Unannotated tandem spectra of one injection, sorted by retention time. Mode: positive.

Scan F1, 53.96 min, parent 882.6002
S (30-100%) at m/z 283.1725 795.5350 822.5854 823.5742.
M (5-30%) at m/z 255.2355 256.2140 284.2314 502.4250 504.3737 600.1766 601.2470 626.3882 796.5903 847.8176.

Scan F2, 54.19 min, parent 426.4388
S (30-100%) at m/z 408.4467 409.3572.
M (5-30%) at m/z 170.1857 198.2298 259.2079 268.3055 296.2694 297.3338 338.3628 354.3492 356.4398 366.2941 391.3683.
W (0-5%) at m/z 300.3036.

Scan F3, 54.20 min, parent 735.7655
S (30-100%) at m/z 184.0727 368.3872.
M (5-30%) at m/z 185.0765 186.0773.

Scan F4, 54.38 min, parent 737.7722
S (30-100%) at m/z 368.4126 369.3997 370.3987 679.5290.
M (5-30%) at m/z 350.2632 376.2535 377.2628 719.5662.
W (0-5%) at m/z 361.3381 362.2919 639.5267 695.5013.

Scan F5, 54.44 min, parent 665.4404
S (30-100%) at m/z 609.5745 647.7194 648.5553.
M (5-30%) at m/z 371.2283 553.4634 555.6782 591.6734 605.7278 607.7080 608.8544 621.6804 629.6370 630.7206 647.0530.

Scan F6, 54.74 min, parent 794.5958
S (30-100%) at m/z 183.9994 735.5797.
M (5-30%) at m/z 184.9970 611.6062 794.5971.

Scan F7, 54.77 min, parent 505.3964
S (30-100%) at m/z 487.4724.
M (5-30%) at m/z 355.1307 407.3712 417.2930 433.4991 445.5001 447.4462 449.4842 469.4799 486.5328 488.4386 489.5091 496.9655.
W (0-5%) at m/z 459.4890.

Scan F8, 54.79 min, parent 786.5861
S (30-100%) at m/z 183.9529.
M (5-30%) at m/z 184.9466 185.9857 367.2137 743.4854 786.5938.

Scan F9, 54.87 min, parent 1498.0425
S (30-100%) at m/z 732.6615 766.6820 949.7408 950.7761.
M (5-30%) at m/z 728.6168 731.8674 746.4667 767.7609 780.7612 781.6512 782.8097 792.7766 1439.2006.
W (0-5%) at m/z 749.7404.

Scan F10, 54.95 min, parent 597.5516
S (30-100%) at m/z 579.5737 580.6295.
M (5-30%) at m/z 369.3696 503.5460 507.5892 523.8112 537.5309 539.5156 541.6038 551.7546 561.6435 562.5958 578.7291.
W (0-5%) at m/z 515.5380.

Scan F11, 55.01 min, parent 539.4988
S (30-100%) at m/z 521.5234.
M (5-30%) at m/z 520.8680.

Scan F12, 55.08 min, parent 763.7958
S (30-100%) at m/z 146.9813 382.4030.
M (5-30%) at m/z 184.0726 185.0762 279.2677 559.5060 581.4864 705.4807.

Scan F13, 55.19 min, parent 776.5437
S (30-100%) at m/z 386.3375 390.3398 391.3256 392.3038.
M (5-30%) at m/z 385.3387 387.3295 757.6912 758.6433.
W (0-5%) at m/z 635.5995.

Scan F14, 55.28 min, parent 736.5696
S (30-100%) at m/z 184.0726.
M (5-30%) at m/z 185.0763 186.0770.

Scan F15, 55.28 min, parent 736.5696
S (30-100%) at m/z 183.9921.
M (5-30%) at m/z 184.9820 185.9842.

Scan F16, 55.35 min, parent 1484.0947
S (30-100%) at m/z 716.6166 718.7345 742.7298 766.6644 768.6093.
M (5-30%) at m/z 740.8003 746.8092 756.7838 760.9758 780.6519 782.8262 792.8798 980.6603 1425.3334.

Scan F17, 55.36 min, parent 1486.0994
S (30-100%) at m/z 718.6331 742.7162 744.6153 768.7126 782.5991.
M (5-30%) at m/z 726.5699 732.6841 756.6813 758.7643 767.7931 794.6700 901.6559 951.7299 1427.0714.

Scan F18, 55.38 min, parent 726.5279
S (30-100%) at m/z 362.3115 364.2894 365.2846 366.2660 708.5786.
M (5-30%) at m/z 361.3138 363.3135 601.5706 602.6161 667.4893 707.5442.

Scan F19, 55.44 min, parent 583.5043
S (30-100%) at m/z 279.2575 565.5671.
M (5-30%) at m/z 201.0736 203.1633 267.2739 269.2266 271.2885 277.3222 285.2268 287.3011 491.5042 509.6700 527.4669.
W (0-5%) at m/z 261.2493.

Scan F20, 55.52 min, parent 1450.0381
S (30-100%) at m/z 364.2143 724.5295 725.5856 726.5703.
M (5-30%) at m/z 361.2158 362.2285 365.2927 583.5770 584.5627 585.5359 946.8772 947.8082 948.8175.
W (0-5%) at m/z 707.6492.

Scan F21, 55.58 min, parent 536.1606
S (30-100%) at m/z 149.0444 281.0502 299.0606 415.0356.
M (5-30%) at m/z 147.0653 221.0838 223.0631 326.9647 341.0168 344.9753 359.0274.

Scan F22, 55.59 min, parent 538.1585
S (30-100%) at m/z 147.0652 149.0444 281.0501 282.0506 283.0474 299.0604 301.0579 417.0332.
M (5-30%) at m/z 151.0411 221.0838 300.0610 328.9624 343.0141 346.9733.

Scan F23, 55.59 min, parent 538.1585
S (30-100%) at m/z 505.1019 521.1674.
M (5-30%) at m/z 281.0363 282.0424 283.0402 520.2339.

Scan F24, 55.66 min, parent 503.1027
S (30-100%) at m/z 147.0652 149.0444 281.0501 299.0606 326.9645 415.0354.
M (5-30%) at m/z 167.0549 221.0838 239.0942 341.0167 344.9751 359.0274.

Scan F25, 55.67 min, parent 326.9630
S (30-100%) at m/z 326.9644.
W (0-5%) at m/z 266.9883 311.9403.

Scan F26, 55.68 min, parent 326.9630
S (30-100%) at m/z 326.9655.
M (5-30%) at m/z 250.8871 266.9488 309.2187.
W (0-5%) at m/z 221.0944 225.0846 243.0991 255.2728 265.9549 268.1931 280.2335 284.2066 285.3367 308.3516.

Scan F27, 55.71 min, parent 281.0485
S (30-100%) at m/z 245.2473 263.2313 264.2121.
M (5-30%) at m/z 128.1133 170.1164 246.2917 264.9349.
W (0-5%) at m/z 184.2117.

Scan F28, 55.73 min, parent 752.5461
S (30-100%) at m/z 364.3023 365.3074 366.3027 388.3376 389.3397 390.3245 391.3232 734.6039.
M (5-30%) at m/z 361.2980 362.3241 363.3244 387.3256 392.3904 693.5800.

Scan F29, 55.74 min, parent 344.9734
S (30-100%) at m/z 326.1178 327.3266.
M (5-30%) at m/z 106.0316 161.1921 184.9312 207.0173 216.1139 218.0343 241.1379 245.2488 303.1100 309.1809 315.1497 330.9639.

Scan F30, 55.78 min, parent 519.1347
S (30-100%) at m/z 149.0443 281.0500 299.0604.
M (5-30%) at m/z 147.0651 221.0836 223.0613 326.9645 341.0148 344.9755 415.0344.
W (0-5%) at m/z 359.0278.

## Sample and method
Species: Homo sapiens
Acquired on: LTQ Orbitrap Velos
Study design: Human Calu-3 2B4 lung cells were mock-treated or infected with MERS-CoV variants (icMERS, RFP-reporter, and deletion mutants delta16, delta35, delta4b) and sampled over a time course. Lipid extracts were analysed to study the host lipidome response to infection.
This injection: method: lipidomics, positive mode; treatment: icMERS-CoV infection; time: 18 hours; material: Calu-3 2B4 cells
Study: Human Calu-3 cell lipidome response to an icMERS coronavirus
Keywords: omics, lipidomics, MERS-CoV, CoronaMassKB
